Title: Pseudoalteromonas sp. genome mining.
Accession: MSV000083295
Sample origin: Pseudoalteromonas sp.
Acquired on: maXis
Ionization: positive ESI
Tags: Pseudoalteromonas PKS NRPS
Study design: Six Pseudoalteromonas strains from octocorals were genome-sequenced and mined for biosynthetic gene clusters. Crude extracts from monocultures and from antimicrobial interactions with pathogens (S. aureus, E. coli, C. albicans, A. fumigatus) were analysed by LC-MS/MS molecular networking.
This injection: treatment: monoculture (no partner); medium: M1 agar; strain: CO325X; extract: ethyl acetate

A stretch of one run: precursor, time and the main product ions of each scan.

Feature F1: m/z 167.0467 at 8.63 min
strong (>30%): 133.011 151.023
medium (5-30%): 114.945 115.003 133.071 134.014 135.007 136.069 147.072 149.039 151.983 152.020 153.021 167.048

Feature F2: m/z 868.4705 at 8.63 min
strong (>30%): 866.489
medium (5-30%): 129.054 253.197

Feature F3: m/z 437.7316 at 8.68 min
strong (>30%): 398.339 399.343
medium (5-30%): 116.086 124.074 129.051 132.989 189.063 272.098 305.975 362.015 392.262 404.954 435.238 436.170

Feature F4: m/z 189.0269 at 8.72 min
strong (>30%): 133.013 151.022 169.031
medium (5-30%): 97.969 100.932 101.965 128.947 130.966 145.039 149.044 150.025 170.034 174.907 178.918

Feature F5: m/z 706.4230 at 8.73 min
strong (>30%): 704.434

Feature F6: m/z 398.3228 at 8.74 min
strong (>30%): 115.960 121.036 133.965 181.133 189.036 191.021 220.970 239.854 253.992 260.974 262.127 290.024 312.060 396.316

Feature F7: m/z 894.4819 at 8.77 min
strong (>30%): 181.125 211.140 233.131 269.139 319.047 356.065 361.376 363.035 455.168 472.129 472.954 496.011 571.831 686.093

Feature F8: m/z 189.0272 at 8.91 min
strong (>30%): 133.013 151.019 169.034
medium (5-30%): 95.089 115.003 119.016 134.014 149.043 152.024 153.001 167.052 170.036 172.075 187.085

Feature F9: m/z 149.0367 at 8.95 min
strong (>30%): 133.010
medium (5-30%): 96.994 102.972 106.029 115.000 115.052 118.036 122.016 128.982 134.013 135.015 138.988
weak (<5%): 118.990

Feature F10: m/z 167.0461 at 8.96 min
strong (>30%): 133.011 151.022
medium (5-30%): 114.950 115.000 134.010 149.044 150.969 152.023
weak (<5%): 120.052 132.960 133.050 134.077 135.010 153.019

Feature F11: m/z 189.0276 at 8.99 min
strong (>30%): 133.010 149.043 151.021 169.033
medium (5-30%): 115.004 120.968 132.952 134.016 145.079 167.052 170.032 172.035
weak (<5%): 105.070 133.038

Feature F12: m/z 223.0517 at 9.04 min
strong (>30%): 190.997 207.032 208.031 209.010
medium (5-30%): 131.058 133.830 159.020 177.137 178.964 191.994 193.001 204.995 206.925 211.012
